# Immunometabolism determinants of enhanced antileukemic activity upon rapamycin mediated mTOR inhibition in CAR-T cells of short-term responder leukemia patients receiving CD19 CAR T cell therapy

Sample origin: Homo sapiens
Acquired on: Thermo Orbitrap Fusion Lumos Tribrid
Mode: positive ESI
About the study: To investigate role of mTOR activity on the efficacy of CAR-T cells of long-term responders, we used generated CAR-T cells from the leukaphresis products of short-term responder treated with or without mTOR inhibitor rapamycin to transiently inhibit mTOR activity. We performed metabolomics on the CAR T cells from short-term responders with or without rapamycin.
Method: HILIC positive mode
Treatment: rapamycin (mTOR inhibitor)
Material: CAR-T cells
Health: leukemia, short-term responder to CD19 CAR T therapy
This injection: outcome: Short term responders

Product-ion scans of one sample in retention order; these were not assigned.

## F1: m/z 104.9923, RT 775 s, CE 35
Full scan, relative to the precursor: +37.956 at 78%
64.0156[100]
77.0385[42]
95.0487[32]

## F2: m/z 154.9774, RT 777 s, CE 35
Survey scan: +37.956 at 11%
43.0177[100]
50.1993[51]
77.4647[62]
77.7302[66]
83.7564[68]
84.4671[60]
110.7892[62]
136.0136[58]
136.0673[60]
149.6000[81]
149.6105[76]
149.6228[82]
149.6334[58]

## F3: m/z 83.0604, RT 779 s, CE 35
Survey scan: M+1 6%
42.0337[100]

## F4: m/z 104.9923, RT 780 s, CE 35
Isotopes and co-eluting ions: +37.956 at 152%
45.9302[33]
46.6140[35]
49.2500[34]
51.3036[36]
61.6621[36]
64.0155[100]
70.5615[35]
76.3182[32]
76.8095[45]
95.0490[56]

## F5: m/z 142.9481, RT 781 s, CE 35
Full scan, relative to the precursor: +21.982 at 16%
42.0337[13]
43.0177[43]
44.1029[5]
47.7512[5]
51.3438[5]
61.0282[100]
106.5093[6]
126.7012[5]

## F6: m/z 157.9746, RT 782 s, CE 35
56.9646[18]
58.0649[100]
60.9778[18]
87.1121[14]
98.9751[15]

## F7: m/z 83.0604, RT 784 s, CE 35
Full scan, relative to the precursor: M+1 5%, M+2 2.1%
42.0337[100]

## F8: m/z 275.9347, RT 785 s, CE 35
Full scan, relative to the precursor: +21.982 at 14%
46.6967[67]
48.0886[59]
50.7251[100]
51.5155[56]
52.7814[59]
74.5894[64]
82.3977[60]
84.0440[78]
91.2304[67]
141.7787[67]
155.2493[68]

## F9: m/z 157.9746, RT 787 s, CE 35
45.0319[13]
47.9309[12]
58.0650[100]
83.9595[16]
98.9752[33]
121.8703[15]

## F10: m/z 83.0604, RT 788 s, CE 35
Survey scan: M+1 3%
42.0337[100]

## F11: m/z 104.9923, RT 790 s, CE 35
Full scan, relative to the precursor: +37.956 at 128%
44.1259[28]
45.2939[29]
47.4127[31]
50.7255[41]
51.7735[30]
57.5112[29]
57.7174[28]
61.4713[33]
61.6381[30]
64.0155[100]
65.4259[28]
66.5368[37]
69.6257[37]
95.0488[65]

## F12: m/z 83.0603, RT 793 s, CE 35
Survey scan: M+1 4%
42.0337[100]

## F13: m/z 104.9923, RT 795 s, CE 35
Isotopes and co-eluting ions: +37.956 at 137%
44.0493[31]
64.0156[100]
95.0490[37]

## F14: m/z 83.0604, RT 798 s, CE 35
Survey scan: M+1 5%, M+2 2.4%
42.0337[100]

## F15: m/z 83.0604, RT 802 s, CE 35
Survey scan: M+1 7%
42.0337[100]

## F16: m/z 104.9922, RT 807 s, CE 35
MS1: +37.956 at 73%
43.0519[36]
47.3126[33]
54.5958[40]
54.9997[36]
64.0155[100]
64.3951[33]

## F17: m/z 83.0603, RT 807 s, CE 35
42.0337[100]

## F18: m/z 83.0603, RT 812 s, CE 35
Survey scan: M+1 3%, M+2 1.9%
42.0337[100]

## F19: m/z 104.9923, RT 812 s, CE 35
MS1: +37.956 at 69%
44.1641[31]
45.8682[31]
50.7250[71]
58.4731[31]
64.0156[100]
92.8981[37]
95.0489[67]
97.7112[36]

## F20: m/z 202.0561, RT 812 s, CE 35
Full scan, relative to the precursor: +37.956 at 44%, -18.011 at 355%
47.0549[25]
47.9654[32]
58.0650[37]
60.9304[27]
72.0601[26]
87.9873[28]
95.0946[26]
100.1120[60]
101.0082[60]
110.9796[25]
118.9670[67]
119.0188[100]
119.9673[43]
142.1588[98]

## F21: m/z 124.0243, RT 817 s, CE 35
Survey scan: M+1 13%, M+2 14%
42.0337[100]
81.0464[14]
83.0601[72]

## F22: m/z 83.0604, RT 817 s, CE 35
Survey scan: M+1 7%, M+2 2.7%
42.0337[100]

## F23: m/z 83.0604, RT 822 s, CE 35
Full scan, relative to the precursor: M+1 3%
42.0337[100]

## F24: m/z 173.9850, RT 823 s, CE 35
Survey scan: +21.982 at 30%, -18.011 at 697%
40.0869[81]
45.2270[83]
46.3957[85]
47.8603[82]
50.7258[88]
59.5390[83]
66.6730[80]
73.9736[83]
91.9959[89]
107.9844[92]
109.1602[100]
139.2313[88]

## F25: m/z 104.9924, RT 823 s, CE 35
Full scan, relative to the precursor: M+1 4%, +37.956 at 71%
64.0155[100]
83.0404[37]
94.9891[34]
95.0489[88]

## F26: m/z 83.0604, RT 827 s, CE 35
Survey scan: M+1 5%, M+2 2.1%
42.0337[100]

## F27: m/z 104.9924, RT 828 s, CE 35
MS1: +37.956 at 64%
42.7887[34]
50.7256[50]
61.3242[32]
63.4984[36]
64.0155[100]
70.4035[35]
78.3439[40]
88.9814[35]
95.0490[61]

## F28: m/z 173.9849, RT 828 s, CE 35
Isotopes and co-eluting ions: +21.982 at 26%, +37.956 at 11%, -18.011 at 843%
47.2128[44]
50.7247[100]
54.8034[40]
55.2944[40]
59.3544[44]
64.9665[43]
70.8598[48]
70.9577[46]
98.8216[38]
138.1754[45]

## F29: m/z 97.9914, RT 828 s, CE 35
43.1776[44]
50.7253[100]
53.7394[35]
75.4904[34]

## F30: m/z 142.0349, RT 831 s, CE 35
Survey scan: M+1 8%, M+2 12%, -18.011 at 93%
44.0494[100]
59.9300[88]
74.0809[14]
118.9670[44]

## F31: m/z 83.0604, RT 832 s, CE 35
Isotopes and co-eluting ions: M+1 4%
42.0337[100]

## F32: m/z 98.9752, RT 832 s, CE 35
42.9100[26]
43.0177[100]
55.0510[21]

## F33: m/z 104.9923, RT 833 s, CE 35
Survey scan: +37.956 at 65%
63.9549[38]
64.0156[97]
95.0490[100]

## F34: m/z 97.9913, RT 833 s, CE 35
42.0337[100]
55.0540[77]
57.9636[73]

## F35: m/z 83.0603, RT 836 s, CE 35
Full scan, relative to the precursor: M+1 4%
42.0337[100]

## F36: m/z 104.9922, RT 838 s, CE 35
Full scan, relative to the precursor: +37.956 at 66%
50.2513[28]
50.7256[47]
53.6129[28]
64.0156[100]
66.6246[30]
83.2161[30]
93.6945[31]

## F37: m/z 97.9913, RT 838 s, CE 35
42.0337[100]
46.0586[48]
56.0494[92]
56.9646[67]
89.0469[61]

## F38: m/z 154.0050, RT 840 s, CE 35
58.0649[75]
59.0728[56]
60.0616[8]
71.9516[100]

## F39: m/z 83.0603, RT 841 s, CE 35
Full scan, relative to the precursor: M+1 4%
42.0337[100]

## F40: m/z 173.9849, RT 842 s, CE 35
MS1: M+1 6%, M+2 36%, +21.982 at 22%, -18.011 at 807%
49.9116[87]
68.0357[93]
86.8806[81]
106.1377[100]
